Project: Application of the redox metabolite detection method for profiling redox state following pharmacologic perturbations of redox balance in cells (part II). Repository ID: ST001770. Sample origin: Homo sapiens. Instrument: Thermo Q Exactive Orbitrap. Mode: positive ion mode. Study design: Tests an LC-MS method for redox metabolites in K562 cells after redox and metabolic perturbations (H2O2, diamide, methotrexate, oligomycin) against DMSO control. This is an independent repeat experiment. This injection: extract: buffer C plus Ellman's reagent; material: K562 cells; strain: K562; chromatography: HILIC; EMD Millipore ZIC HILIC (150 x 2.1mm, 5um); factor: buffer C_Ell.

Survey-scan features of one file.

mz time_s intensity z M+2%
300.201 231 1.2e5 - -
785.650 231 1.1e5 - -
772.583 231 1.1e5 - -
785.586 231 1.1e5 - -
400.242 231 1.0e5 - -
736.574 231 9.8e4 - -
335.084 233 5.0e5 - -
197.128 233 3.4e5 - -
841.948 233 2.9e5 1 -
214.090 233 2.8e5 - -
450.973 233 1.9e5 - -
806.567 233 1.5e5 - -
475.952 233 1.2e5 - -
241.154 233 1.2e5 - -
477.151 233 8.8e4 - -
436.932 235 2.2e5 - -
268.103 235 1.1e5 - -
488.357 235 1.0e5 - -
257.076 235 8.5e4 - -
264.143 237 2.2e5 - -
116.107 237 1.2e5 - -
428.273 237 1.2e5 - -
91.054 237 1.1e5 - -
438.377 237 8.7e4 - -
172.060 239 4.6e5 - -
491.981 239 3.4e5 - -
338.104 242 5.1e5 - -
817.931 242 4.5e5 1 -
335.089 242 3.9e5 - -
435.938 242 2.8e5 - -
227.102 242 2.1e5 - -
257.112 242 1.7e5 - -
136.021 242 1.2e5 - -
335.269 242 7.4e4 - -
137.046 244 6.2e5 - -
251.077 244 5.7e5 - -
170.096 244 5.0e5 - -
421.959 244 2.2e5 - -
258.108 244 2.0e5 - -
90.547 244 1.7e5 - -
74.060 244 1.4e5 - -
180.086 246 1.9e5 - -
136.061 248 7.3e5 - -
260.149 248 1.6e5 - -
808.580 248 1.2e5 - -
155.081 250 2.2e5 - -
215.091 250 1.2e5 - -
158.117 252 2.1e5 - -
112.050 252 1.8e5 - -
444.031 254 8.0e5 1 -
413.959 254 5.0e5 - -
174.076 254 3.4e5 - -
167.081 254 1.7e5 - -
215.102 256 2.4e5 - -
137.059 256 2.2e5 - -
336.022 259 9.5e5 - -
180.065 259 2.9e5 - -
143.081 259 1.7e5 - -
177.127 261 1.7e5 - -
228.232 261 1.3e5 - -
90.107 261 1.1e5 - -
186.076 263 2.0e5 - -
220.106 265 8.3e5 - -
413.951 265 5.4e5 - -
415.971 265 4.7e5 - -
157.097 265 2.1e5 - -
90.546 265 1.8e5 - -
279.101 265 1.8e5 - -
185.100 265 1.5e5 - -
98.023 265 1.4e5 - -
414.058 271 6.1e5 - -
90.108 271 1.6e5 - -
396.979 273 9.3e5 1 -
89.997 273 4.3e5 - -
115.063 273 3.3e5 - -
89.995 273 3.1e5 - -
166.072 273 2.4e5 - -
331.001 273 2.2e5 - -
413.959 276 8.1e5 - -
103.500 276 7.7e5 - -
103.751 276 1.4e5 - -
221.115 278 6.7e5 - -
380.963 278 6.6e5 - -
813.972 278 4.0e5 - -
512.140 278 3.8e5 - -
279.158 278 1.6e5 - -
73.617 278 1.3e5 - -
90.055 280 5.7e5 - -
98.023 280 3.6e5 - -
350.986 280 3.1e5 - -
220.030 282 3.6e5 - -
91.053 282 3.2e5 - -
229.154 284 8.5e5 - -
227.084 284 7.6e5 - -
215.139 284 6.2e5 - -
180.076 284 4.7e5 - -
114.037 284 3.6e5 - -
174.058 284 3.5e5 - -
138.066 284 3.5e5 - -
364.988 284 2.9e5 - -
